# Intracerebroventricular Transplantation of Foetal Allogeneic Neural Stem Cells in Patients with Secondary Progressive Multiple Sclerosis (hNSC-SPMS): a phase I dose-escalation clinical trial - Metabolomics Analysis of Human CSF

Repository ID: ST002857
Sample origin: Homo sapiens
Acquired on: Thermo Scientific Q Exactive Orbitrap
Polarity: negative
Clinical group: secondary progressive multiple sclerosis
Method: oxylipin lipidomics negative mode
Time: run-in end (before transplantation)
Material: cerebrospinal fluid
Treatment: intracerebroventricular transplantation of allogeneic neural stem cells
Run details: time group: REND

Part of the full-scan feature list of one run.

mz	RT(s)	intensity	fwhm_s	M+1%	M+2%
494.618	47	4.9e4	3	-	-
506.823	47	4.3e4	2	-	-
211.001	47	4.1e4	3	-	-
250.954	47	2.4e5	5	-	-
262.784	47	2.3e5	5	-	-
197.516	47	2.1e5	2	-	-
173.842	47	1.8e5	3	-	-
195.524	47	1.8e5	3	-	-
232.988	47	1.3e5	6	-	-
525.708	47	1.0e5	3	-	-
170.847	47	9.7e4	3	-	-
583.667	47	8.6e4	2	-	-
178.833	47	8.1e4	3	-	-
290.088	47	8.1e4	5	-	-
146.045	47	7.7e4	6	-	-
642.691	47	7.3e4	3	-	-
644.688	47	7.1e4	3	-	-
438.657	47	6.9e4	3	-	-
585.664	47	6.5e4	3	-	-
528.771	47	6.5e4	4	-	-
118.926	47	5.8e4	5	-	-
440.654	47	5.5e4	2	-	-
159.844	47	5.5e4	4	-	-
366.864	47	5.1e4	4	-	-
496.615	47	5.0e4	3	-	-
260.787	47	1.5e5	6	-	-
168.831	47	8.9e4	6	-	-
524.777	47	7.8e4	4	-	-
523.711	47	7.4e4	4	-	-
467.749	47	6.7e4	3	-	-
177.836	47	6.1e4	2	-	-
720.150	47	6.1e4	4	-	-
702.647	47	5.9e4	2	-	-
366.057	47	5.4e4	4	-	-
649.126	47	4.8e4	2	-	-
110.898	47	4.8e4	2	-	-
582.735	47	4.6e4	2	-	-
148.890	47	4.6e4	3	-	-
469.747	47	4.5e4	2	-	-
169.833	47	4.5e4	2	-	-
498.612	47	3.9e4	2	-	-
228.813	47	3.7e4	3	-	-
178.897	47	3.6e4	4	-	-
468.815	48	1.2e5	4	-	-
320.743	48	1.0e5	4	-	-
252.951	48	8.2e4	4	-	-
322.740	48	8.0e4	4	-	-
355.855	48	7.8e4	4	-	-
586.730	48	6.5e4	3	-	-
527.705	48	6.5e4	3	-	-
470.812	48	6.3e4	3	-	-
178.858	48	5.8e4	5	-	-
224.819	48	5.7e4	4	-	-
241.758	48	5.2e4	2	-	-
502.088	48	5.2e4	4	-	-
302.768	48	4.9e4	4	-	-
380.698	48	4.7e4	3	-	-
100.932	48	3.2e4	2	-	-
435.045	48	3.1e4	3	-	-
308.099	48	2.8e5	6	-	-
147.937	48	1.7e5	5	-	-
408.860	48	1.3e5	4	-	-
337.867	48	1.1e5	5	-	-
466.818	48	9.5e4	4	-	-
584.733	48	9.2e4	4	-	-
455.781	48	8.0e4	5	-	-
453.784	48	7.5e4	4	-	-
352.898	48	6.7e4	3	-	-
292.828	48	6.3e4	4	-	-
149.934	48	5.7e4	5	-	-
465.753	48	5.6e4	3	-	-
259.895	48	5.3e4	4	-	-
477.763	48	3.4e4	4	-	-
339.713	48	3.2e4	3	-	-
410.856	48	1.3e5	4	-	-
350.901	48	1.1e5	4	-	-
386.878	48	9.9e4	4	-	-
526.774	48	9.8e4	4	-	-
388.875	48	9.2e4	3	-	-
239.016	48	7.5e4	4	-	-
319.879	48	7.0e4	5	-	-
338.715	48	5.5e4	4	-	-
313.889	48	5.5e4	4	-	-
340.712	48	5.4e4	4	-	-
373.843	48	5.3e4	3	-	-
212.877	48	5.1e4	2	-	-
318.020	48	4.3e4	2	-	-
191.860	48	4.0e4	2	-	-
330.801	48	3.8e4	4	-	-
295.874	48	3.6e4	4	-	-
419.804	48	3.5e4	3	-	-
271.895	48	3.5e4	2	-	-
353.858	49	2.8e5	4	-	-
351.861	49	2.6e5	5	-	-
328.919	49	2.0e5	4	-	-
154.918	49	1.6e5	5	-	-
166.835	49	1.4e5	5	-	-
237.915	49	1.3e5	11	-	-
272.958	49	1.1e5	4	-	-
395.825	49	1.0e5	5	-	-
397.822	49	9.8e4	4	-	-
274.105	49	9.0e4	5	-	-
184.903	49	8.0e4	4	-	-
296.038	49	7.7e4	4	-	-
373.817	49	7.1e4	5	-	-
234.869	49	6.6e4	5	-	-
339.864	49	6.2e4	5	-	-
293.877	49	6.0e4	5	-	-
107.906	49	5.8e4	3	-	-
260.999	49	5.4e4	4	-	-
168.849	49	5.1e4	3	-	-
156.915	49	5.1e4	5	-	-
191.928	49	4.5e4	5	-	-
297.918	49	4.5e4	4	-	-
350.786	49	3.6e4	2	-	-
341.710	49	3.6e4	2	-	-
344.893	49	3.3e4	2	-	-
336.911	49	2.8e4	3	-	-
181.838	49	1.6e5	5	-	-
315.859	49	1.3e5	6	-	-
330.916	49	1.2e5	4	-	-
277.913	49	1.2e5	5	-	-
182.906	49	1.1e5	5	-	-
253.861	49	8.6e4	3	-	-
359.849	49	7.0e4	5	-	-
140.011	49	7.0e4	4	-	-
375.814	49	6.3e4	4	-	-
294.824	49	5.9e4	3	-	-
238.853	49	5.2e4	2	-	-
240.064	49	4.0e4	3	-	-
233.923	49	4.0e4	3	-	-
228.965	49	3.2e4	3	-	-
412.854	49	3.0e4	3	-	-
250.833	49	2.9e4	2	-	-
251.863	49	9.5e4	2	-	-
317.856	49	7.8e4	5	-	-
143.864	49	5.4e4	4	-	-
212.886	49	5.1e4	5	-	-
171.006	50	1.3e5	17	-	-
197.970	50	4.1e4	3	-	-
409.820	50	3.3e4	2	-	-
261.892	50	3.2e4	3	-	-
280.827	50	2.9e4	2	-	-
163.846	50	2.2e5	3	-	-
161.849	50	2.0e5	4	-	-
209.833	50	1.9e5	3	-	-
275.957	50	1.2e5	5	-	-
123.877	50	8.8e4	6	-	-
141.867	50	8.0e4	5	-	-
221.842	50	7.4e4	4	-	-
165.843	50	7.4e4	3	-	-
259.816	50	6.0e4	4	-	-
185.894	50	4.7e4	3	-	-
198.889	50	4.7e4	2	-	-
276.833	50	4.6e4	4	-	-
156.924	50	4.3e4	9	-	-
361.846	50	3.7e4	4	-	-
218.874	50	3.2e4	3	-	-
621.958	50	3.1e4	2	-	-
286.862	50	3.1e4	2	-	-
200.886	50	3.0e4	2	-	-
535.721	50	2.6e4	1	-	-
151.875	50	2.3e4	2	-	-
431.776	50	2.2e4	2	-	-
219.863	50	2.1e4	2	-	-
223.822	50	2.0e4	2	-	-
695.978	50	1.9e4	2	-	-
129.866	50	1.5e5	6	-	-
219.845	50	1.2e5	4	-	-
159.878	50	9.7e4	4	-	-
159.859	50	8.3e4	5	-	-
161.875	50	8.0e4	4	-	-
128.877	50	5.1e4	3	-	-
236.865	50	4.6e4	4	-	-
241.793	50	3.9e4	4	-	-
189.870	50	3.8e4	2	-	-
220.871	50	3.0e4	2	-	-
583.139	50	2.9e4	3	-	-
241.063	50	2.1e4	2	-	-
126.880	51	6.5e4	3	-	-
697.975	51	2.5e4	2	-	-
465.111	51	2.5e4	3	-	-
243.790	51	2.3e4	2	-	-
215.868	51	7.4e4	2	-	-
199.873	51	6.2e4	2	-	-
221.834	51	5.3e4	4	-	-
201.870	51	4.5e4	2	-	-
170.870	51	4.3e4	2	-	-
585.981	51	3.7e4	3	-	-
223.831	51	3.6e4	3	-	-
100.998	51	3.5e4	2	-	-
221.825	51	3.4e4	3	-	-
164.926	51	3.3e4	2	-	-
587.979	51	3.3e4	3	-	-
623.955	51	3.2e4	2	-	-
238.932	51	2.9e4	2	-	-
660.001	51	2.6e4	2	-	-
104.953	51	2.4e4	2	-	-
200.949	51	2.1e4	2	-	-
132.966	52	7.5e4	3	-	-
